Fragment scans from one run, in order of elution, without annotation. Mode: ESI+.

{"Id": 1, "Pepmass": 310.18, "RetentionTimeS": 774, "ms2": [[106.20, 275], [126.06, 238], [129.10, 243], [155.00, 297], [193.95, 216], [201.09, 319], [202.93, 275], [208.92, 227], [213.12, 216], [230.07, 292], [243.56, 335], [246.85, 238], [257.92, 259], [258.89, 259], [262.92, 259], [264.88, 362], [267.59, 346], [268.89, 254], [269.93, 275], [272.42, 227], [272.93, 275], [274.18, 221], [276.91, 335], [276.94, 221], [278.40, 238], [278.93, 216], [288.69, 270], [291.38, 335], [291.88, 221], [291.90, 238], [294.92, 999], [300.41, 302], [300.91, 227], [310.13, 243], [310.18, 583], [310.24, 248]]}

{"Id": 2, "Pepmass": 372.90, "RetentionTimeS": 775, "ms2": [[106.76, 276], [133.05, 355], [180.94, 250], [182.44, 335], [182.94, 296], [185.16, 237], [222.15, 276], [243.76, 467], [246.66, 309], [261.88, 368], [271.05, 322], [272.85, 289], [277.16, 348], [280.20, 427], [294.87, 243], [297.88, 256], [306.90, 270], [314.11, 243], [315.11, 348], [318.85, 237], [319.89, 263], [335.12, 302], [336.85, 276], [337.87, 710], [346.88, 263], [347.38, 302], [350.39, 256], [353.13, 276], [354.88, 828], [355.90, 388], [361.71, 302], [370.36, 237], [370.57, 296], [370.68, 243], [372.54, 375], [372.90, 999]]}

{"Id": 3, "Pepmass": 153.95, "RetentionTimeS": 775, "ms2": [[104.23, 641], [106.96, 522], [113.96, 330], [116.93, 486], [117.93, 284], [119.53, 477], [122.07, 339], [122.49, 385], [124.76, 110], [124.97, 999], [125.03, 458], [125.05, 211], [130.02, 330], [131.01, 449], [133.98, 532], [134.94, 614], [135.07, 394], [136.94, 302], [137.96, 403], [142.02, 495], [142.98, 431], [143.99, 541], [147.46, 522], [151.91, 183]]}

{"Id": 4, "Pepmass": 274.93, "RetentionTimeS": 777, "ms2": [[51.68, 430], [68.06, 509], [76.24, 490], [102.06, 420], [104.06, 460], [109.03, 440], [116.07, 509], [170.63, 529], [173.13, 430], [184.98, 450], [186.95, 519], [195.13, 509], [195.32, 519], [203.75, 410], [210.94, 490], [216.94, 999], [217.09, 500], [217.94, 440], [220.93, 529], [221.93, 470], [231.93, 460], [236.95, 470], [240.94, 450], [241.92, 470], [244.94, 519], [251.18, 589], [255.16, 440], [255.92, 549], [257.97, 549], [264.35, 480], [269.83, 440], [272.89, 410], [273.16, 420]]}

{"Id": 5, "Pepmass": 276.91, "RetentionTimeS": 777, "ms2": [[108.09, 370], [112.12, 362], [129.09, 401], [132.02, 511], [134.94, 574], [154.96, 433], [159.11, 448], [180.95, 802], [194.91, 999], [198.93, 653], [198.96, 637], [203.93, 440], [216.98, 378], [217.95, 496], [221.80, 401], [231.07, 464], [232.59, 440], [232.93, 378], [233.65, 448], [234.95, 850], [242.17, 425], [242.41, 527], [242.93, 417], [244.45, 401], [246.93, 448], [250.93, 385], [251.43, 472], [252.95, 378], [252.98, 378], [255.99, 433], [258.94, 440], [262.66, 370], [267.90, 378], [268.93, 448], [271.91, 559], [276.95, 519]]}

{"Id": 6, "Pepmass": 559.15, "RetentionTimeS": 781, "ms2": [[94.30, 388], [136.06, 267], [137.06, 299], [144.99, 331], [159.03, 229], [161.04, 216], [201.14, 216], [221.33, 375], [235.07, 286], [245.07, 255], [286.11, 216], [290.29, 293], [291.07, 999], [292.09, 267], [309.08, 293], [333.61, 293], [344.12, 407], [384.19, 229], [389.07, 255], [401.84, 229], [420.89, 255], [423.74, 305], [424.84, 255], [435.51, 261], [440.59, 350], [445.95, 318], [456.74, 267], [488.86, 318], [492.84, 375], [492.97, 382], [505.47, 280], [510.26, 293], [515.49, 216], [528.03, 274], [540.24, 299], [559.20, 261]]}

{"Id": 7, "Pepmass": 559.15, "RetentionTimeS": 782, "ms2": [[56.08, 248], [94.09, 304], [137.05, 298], [145.06, 354], [152.78, 292], [159.03, 726], [160.02, 323], [173.08, 292], [189.56, 267], [193.08, 248], [228.11, 273], [240.13, 261], [251.10, 273], [269.09, 316], [291.07, 999], [292.06, 267], [294.16, 335], [307.97, 316], [323.52, 273], [329.05, 354], [331.50, 279], [381.65, 261], [423.25, 254], [428.54, 323], [430.87, 403], [460.88, 348], [463.75, 279], [463.90, 316], [464.23, 254], [498.22, 354], [502.77, 298], [531.92, 434], [532.30, 316], [556.95, 279], [557.01, 348], [558.99, 292]]}

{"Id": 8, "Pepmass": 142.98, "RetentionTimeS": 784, "ms2": [[63.73, 341], [97.96, 128], [102.01, 171], [104.01, 521], [113.02, 307], [116.48, 401], [123.63, 51], [124.98, 359], [125.37, 102], [133.98, 999], [134.02, 487], [134.94, 273], [139.99, 290], [140.46, 307], [142.98, 401]]}

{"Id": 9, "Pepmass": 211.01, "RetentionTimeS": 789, "ms2": [[55.36, 376], [77.49, 302], [110.07, 228], [115.97, 265], [116.93, 204], [116.96, 259], [123.00, 339], [124.98, 647], [129.97, 210], [131.00, 339], [133.98, 999], [134.06, 247], [134.98, 376], [136.10, 296], [140.01, 333], [142.95, 271], [142.98, 413], [146.06, 345], [154.99, 308], [155.02, 339], [157.09, 271], [160.90, 197], [168.00, 240], [170.02, 265], [173.47, 333], [174.08, 240], [174.99, 290], [182.06, 247], [182.98, 314], [183.02, 259], [184.97, 259], [193.00, 345], [196.12, 290], [198.92, 259], [207.97, 321], [211.02, 438]]}

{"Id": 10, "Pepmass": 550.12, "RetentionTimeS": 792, "ms2": [[51.18, 262], [109.67, 287], [112.05, 999], [137.05, 262], [151.09, 331], [152.05, 287], [169.10, 287], [191.11, 300], [200.52, 281], [229.03, 287], [242.97, 275], [244.09, 487], [268.11, 287], [282.14, 262], [286.14, 306], [291.09, 262], [308.74, 275], [309.00, 350], [323.05, 312], [329.04, 387], [330.06, 281], [358.97, 331], [370.93, 300], [409.94, 269], [414.16, 362], [414.93, 269], [470.71, 293], [491.36, 281], [505.52, 368], [520.99, 343], [526.99, 269], [530.27, 287], [548.23, 468], [549.74, 287], [550.13, 406], [550.32, 319]]}

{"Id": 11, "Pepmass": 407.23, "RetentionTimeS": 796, "ms2": [[112.05, 425], [152.05, 450], [154.95, 533], [178.00, 450], [213.12, 999], [214.71, 458], [229.99, 416], [240.16, 458], [264.93, 391], [292.94, 375], [298.12, 383], [298.14, 508], [304.94, 433], [308.83, 425], [314.01, 508], [315.06, 375], [318.57, 433], [322.52, 375], [327.88, 383], [329.38, 708], [341.23, 391], [342.38, 383], [345.53, 383], [346.36, 400], [346.93, 491], [354.47, 450], [365.17, 391], [377.26, 450], [378.46, 391], [381.14, 500], [389.22, 383], [399.88, 458], [400.17, 425], [402.22, 466], [406.94, 541], [407.22, 891]]}

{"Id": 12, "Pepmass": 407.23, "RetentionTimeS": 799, "ms2": [[99.28, 448], [153.07, 480], [170.10, 400], [195.11, 687], [213.12, 999], [217.07, 400], [258.63, 424], [266.97, 400], [284.15, 416], [289.53, 503], [290.48, 464], [310.18, 416], [314.91, 408], [323.15, 440], [337.76, 480], [339.88, 527], [347.98, 400], [353.98, 471], [355.88, 480], [366.36, 416], [373.55, 519], [375.17, 408], [376.99, 440], [378.93, 591], [379.89, 464], [380.72, 503], [382.81, 408], [383.22, 400], [387.79, 488], [387.82, 408], [388.53, 400], [388.89, 431], [393.84, 480], [395.53, 559], [405.20, 424], [407.23, 639]]}

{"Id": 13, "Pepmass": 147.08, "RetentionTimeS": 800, "ms2": [[66.72, 304], [88.95, 338], [96.74, 97], [97.96, 217], [98.45, 212], [106.96, 275], [107.96, 232], [108.46, 251], [115.97, 174], [121.96, 208], [124.97, 256], [126.98, 265], [130.01, 212], [130.04, 208], [133.98, 999], [134.48, 121], [134.97, 203], [134.98, 174], [136.42, 169], [136.55, 343], [142.99, 280], [143.16, 68], [143.48, 241], [143.82, 97], [144.18, 106]]}

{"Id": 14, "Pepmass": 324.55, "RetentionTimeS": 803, "ms2": [[110.97, 351], [136.93, 343], [150.07, 381], [154.08, 427], [154.94, 404], [169.51, 427], [180.10, 366], [194.11, 999], [199.12, 381], [201.15, 442], [237.14, 381], [254.16, 359], [258.53, 427], [261.05, 374], [270.16, 366], [271.45, 351], [276.90, 374], [282.52, 366], [284.85, 404], [285.01, 511], [295.49, 389], [299.92, 366], [304.62, 351], [310.14, 435], [310.80, 397], [311.88, 374], [315.54, 854], [315.57, 480], [316.06, 511], [316.61, 397], [319.86, 747], [320.13, 519], [320.19, 412], [322.69, 374], [324.69, 404], [324.88, 557]]}

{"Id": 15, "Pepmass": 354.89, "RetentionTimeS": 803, "ms2": [[97.03, 363], [111.23, 377], [120.85, 370], [134.06, 429], [136.06, 459], [173.08, 400], [190.62, 377], [213.12, 370], [214.49, 437], [218.22, 377], [224.89, 377], [225.91, 414], [230.93, 429], [244.13, 407], [252.53, 385], [255.16, 429], [258.53, 377], [259.03, 377], [259.53, 822], [268.54, 437], [269.15, 385], [296.16, 370], [305.41, 385], [307.05, 747], [311.53, 385], [315.55, 999], [316.05, 762], [317.91, 422], [325.05, 414], [326.55, 385], [327.19, 377], [328.44, 496], [332.24, 496], [336.80, 459], [342.52, 414], [345.70, 437]]}

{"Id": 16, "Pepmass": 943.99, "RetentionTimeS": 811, "ms2": [[113.58, 29], [307.07, 190], [320.09, 247], [459.20, 100], [569.22, 114], [595.09, 162], [612.55, 105], [768.70, 200], [808.09, 205], [816.60, 143], [835.34, 29], [848.43, 176], [865.45, 171], [886.10, 152], [922.06, 105], [928.61, 176], [941.69, 119], [943.99, 999], [944.13, 162], [944.19, 185]]}

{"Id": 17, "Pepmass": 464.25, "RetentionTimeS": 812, "ms2": [[102.05, 500], [107.09, 609], [126.05, 460], [130.06, 410], [147.07, 470], [156.07, 450], [158.13, 430], [173.13, 440], [272.88, 490], [272.91, 470], [273.90, 420], [291.09, 410], [310.18, 679], [318.98, 430], [326.47, 420], [343.88, 529], [346.21, 519], [367.51, 480], [370.85, 440], [385.19, 599], [385.22, 529], [407.72, 490], [409.70, 430], [424.71, 490], [431.86, 480], [433.85, 519], [433.89, 500], [434.36, 460], [436.85, 460], [438.53, 430], [450.59, 659], [455.27, 420], [456.83, 480], [457.93, 679], [462.67, 430], [464.25, 999]]}

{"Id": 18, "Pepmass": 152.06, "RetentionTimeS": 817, "ms2": [[49.47, 271], [60.21, 660], [86.56, 745], [88.61, 440], [89.47, 762], [91.04, 593], [93.71, 779], [109.34, 542], [110.01, 745], [116.93, 525], [118.96, 711], [128.03, 440], [134.94, 999], [137.02, 643], [142.98, 305], [143.00, 610], [143.99, 898], [152.06, 796]]}

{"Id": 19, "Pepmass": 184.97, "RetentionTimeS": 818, "ms2": [[52.39, 208], [56.82, 183], [81.90, 208], [97.95, 196], [97.97, 200], [101.95, 325], [106.96, 379], [107.95, 233], [115.97, 433], [116.97, 346], [124.97, 537], [125.97, 196], [133.96, 212], [133.98, 999], [134.48, 200], [134.98, 283], [135.98, 221], [136.49, 258], [137.44, 187], [138.96, 179], [141.96, 383], [142.99, 928], [145.95, 179], [149.04, 225], [154.96, 258], [161.03, 200], [162.04, 225], [163.96, 212], [167.47, 262], [173.97, 279], [174.46, 183], [174.96, 266], [175.54, 237], [175.96, 241], [180.77, 191], [184.97, 366]]}

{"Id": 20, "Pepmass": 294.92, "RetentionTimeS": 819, "ms2": [[78.31, 676], [87.13, 676], [110.03, 816], [113.04, 676], [114.79, 676], [129.10, 999], [134.05, 774], [134.94, 661], [147.04, 689], [152.06, 732], [182.09, 830], [185.08, 661], [190.13, 661], [195.90, 676], [198.93, 619], [200.95, 676], [205.56, 816], [206.78, 732], [210.08, 830], [224.09, 830], [231.39, 746], [233.91, 633], [234.96, 872], [236.96, 788], [238.22, 718], [250.43, 732], [252.95, 619], [254.10, 703], [260.44, 788], [269.91, 661], [272.93, 718], [279.93, 718], [282.19, 689], [284.57, 689], [287.82, 872], [289.13, 816]]}

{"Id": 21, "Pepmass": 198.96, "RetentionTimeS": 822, "ms2": [[62.33, 213], [73.98, 245], [83.78, 271], [102.75, 213], [102.99, 329], [107.01, 251], [112.78, 297], [116.93, 483], [120.95, 245], [125.98, 239], [134.94, 239], [134.96, 380], [138.95, 406], [138.96, 548], [148.97, 290], [152.95, 213], [153.47, 387], [156.07, 264], [156.97, 999], [157.96, 232], [158.00, 258], [158.97, 303], [161.12, 322], [162.94, 193], [167.04, 316], [174.98, 967], [175.97, 329], [179.97, 200], [179.99, 258], [180.97, 303], [181.98, 303], [188.06, 329], [194.98, 419], [197.07, 232], [198.96, 206], [199.00, 348]]}

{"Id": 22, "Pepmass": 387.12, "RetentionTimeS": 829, "ms2": [[46.28, 377], [51.57, 398], [113.08, 321], [136.06, 321], [145.84, 349], [166.07, 335], [166.09, 363], [169.05, 314], [171.11, 307], [176.08, 300], [185.07, 454], [185.17, 300], [197.13, 335], [203.58, 300], [212.76, 398], [219.14, 999], [230.64, 356], [265.88, 335], [273.69, 454], [278.08, 300], [295.46, 321], [300.90, 293], [307.15, 314], [314.54, 447], [316.23, 314], [318.60, 461], [327.47, 349], [327.85, 405], [333.20, 370], [338.17, 363], [340.78, 307], [346.12, 342], [350.03, 426], [362.89, 328], [377.98, 335], [383.90, 391]]}

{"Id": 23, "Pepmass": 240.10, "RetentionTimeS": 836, "ms2": [[59.53, 302], [86.25, 265], [89.00, 327], [91.83, 296], [105.07, 364], [110.98, 278], [118.08, 284], [119.07, 259], [127.05, 715], [132.08, 278], [140.32, 265], [145.92, 253], [147.91, 382], [151.53, 358], [154.10, 321], [156.03, 345], [164.92, 314], [164.97, 395], [167.06, 265], [167.52, 284], [174.08, 271], [184.07, 308], [185.02, 278], [186.93, 271], [192.10, 487], [193.11, 278], [209.94, 308], [210.04, 302], [219.07, 259], [220.10, 259], [227.95, 259], [228.59, 278], [230.54, 296], [230.93, 290], [238.14, 271], [240.10, 999]]}

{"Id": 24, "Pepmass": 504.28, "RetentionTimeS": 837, "ms2": [[47.26, 222], [151.12, 251], [167.11, 227], [195.14, 290], [245.13, 227], [253.64, 246], [278.08, 236], [308.22, 227], [310.18, 400], [332.64, 222], [338.15, 304], [342.62, 236], [365.18, 246], [369.21, 232], [391.11, 290], [399.52, 246], [407.25, 251], [411.08, 241], [416.89, 227], [420.73, 222], [424.62, 227], [428.72, 261], [455.25, 265], [457.25, 275], [465.70, 227], [467.76, 261], [475.82, 236], [484.76, 232], [490.03, 275], [492.95, 270], [497.25, 261], [498.47, 420], [501.74, 227], [502.45, 314], [502.68, 304], [504.29, 999]]}

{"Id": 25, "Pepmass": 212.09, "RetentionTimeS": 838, "ms2": [[88.95, 239], [97.95, 220], [106.96, 225], [115.97, 239], [116.93, 272], [117.47, 253], [118.94, 272], [124.98, 999], [125.47, 291], [125.80, 244], [129.45, 229], [129.52, 249], [132.29, 249], [133.98, 249], [134.49, 425], [142.99, 507], [143.99, 258], [145.97, 301], [147.96, 315], [151.55, 220], [152.92, 215], [152.95, 220], [154.97, 277], [156.21, 220], [160.94, 291], [163.96, 445], [164.92, 263], [166.35, 296], [172.92, 249], [172.97, 253], [177.04, 239], [180.53, 220], [184.97, 335], [190.47, 249], [192.55, 225], [197.97, 282]]}

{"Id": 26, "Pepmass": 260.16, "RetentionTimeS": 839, "ms2": [[50.75, 161], [72.84, 158], [102.34, 187], [119.84, 158], [123.03, 191], [124.98, 191], [128.95, 155], [132.10, 161], [141.07, 168], [156.07, 171], [161.51, 168], [164.97, 161], [176.13, 168], [196.15, 171], [197.13, 851], [198.93, 256], [200.57, 210], [209.11, 171], [210.56, 217], [212.92, 174], [219.13, 171], [221.93, 158], [225.13, 260], [232.36, 171], [232.60, 204], [234.95, 230], [238.94, 204], [242.15, 920], [242.62, 171], [243.14, 999], [243.17, 184], [245.14, 187], [245.78, 210], [251.07, 177], [252.93, 187], [260.09, 181]]}

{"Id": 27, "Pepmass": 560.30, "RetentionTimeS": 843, "ms2": [[53.79, 537], [130.05, 526], [136.07, 516], [156.07, 677], [169.13, 687], [181.09, 666], [186.12, 548], [195.09, 666], [233.13, 548], [236.11, 516], [260.12, 612], [343.21, 569], [358.20, 559], [358.71, 505], [375.68, 559], [426.13, 526], [454.19, 505], [461.01, 612], [466.94, 537], [477.93, 719], [478.21, 591], [492.19, 591], [497.07, 548], [499.43, 634], [509.76, 612], [513.50, 559], [514.83, 537], [521.69, 774], [526.06, 741], [527.50, 634], [534.02, 752], [557.79, 580], [558.28, 698], [558.33, 516], [560.29, 999], [560.34, 698]]}

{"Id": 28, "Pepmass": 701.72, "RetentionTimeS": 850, "ms2": [[141.10, 271], [195.12, 296], [197.32, 321], [212.99, 265], [231.16, 345], [240.13, 444], [241.08, 296], [241.12, 271], [242.07, 278], [265.08, 271], [353.18, 259], [380.25, 259], [384.13, 265], [431.17, 271], [458.84, 395], [478.61, 333], [488.03, 407], [504.28, 351], [508.27, 259], [543.17, 333], [557.15, 296], [581.68, 302], [628.35, 376], [634.49, 345], [652.78, 389], [676.32, 284], [677.02, 296], [683.12, 308], [698.37, 271], [698.87, 265], [699.03, 333], [699.89, 339], [701.39, 999], [701.83, 284], [702.03, 358], [702.10, 296]]}

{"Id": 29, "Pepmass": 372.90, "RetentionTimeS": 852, "ms2": [[110.09, 335], [176.56, 315], [195.12, 388], [198.03, 348], [202.12, 414], [218.72, 315], [222.00, 329], [225.65, 361], [240.13, 368], [247.15, 335], [252.07, 315], [253.16, 348], [290.13, 335], [295.06, 375], [298.16, 414], [313.94, 335], [328.18, 329], [332.84, 335], [335.14, 453], [336.88, 506], [337.18, 375], [338.87, 355], [343.88, 361], [344.39, 394], [345.49, 447], [347.20, 421], [349.20, 342], [354.88, 999], [355.88, 539], [355.93, 447], [360.88, 342], [361.87, 315], [365.69, 427], [368.46, 447], [370.80, 381], [371.37, 355]]}

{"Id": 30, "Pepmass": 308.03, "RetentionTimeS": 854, "ms2": [[91.07, 338], [127.08, 345], [132.08, 647], [133.04, 467], [136.08, 661], [166.05, 323], [168.04, 345], [170.06, 381], [182.08, 999], [187.02, 331], [197.11, 345], [198.93, 345], [211.54, 690], [220.54, 367], [221.05, 439], [222.04, 374], [223.52, 331], [244.14, 424], [246.03, 560], [249.08, 374], [253.16, 352], [256.99, 395], [258.11, 367], [277.38, 417], [283.67, 367], [284.98, 374], [286.93, 359], [287.63, 367], [289.04, 453], [290.01, 625], [295.13, 417], [296.93, 402], [298.13, 395], [299.92, 424], [306.18, 374], [308.13, 381]]}

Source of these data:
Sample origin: Mus musculus
Instrument: maXis
Study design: Mass spectrometry of mouse samples from a maternal immune stimulation model of autism. Samples cover feces, intestine, cecum, brain and serum, plus plant feed and control runs.
Material: intestine
Data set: Autism MIA mouse model 20140808
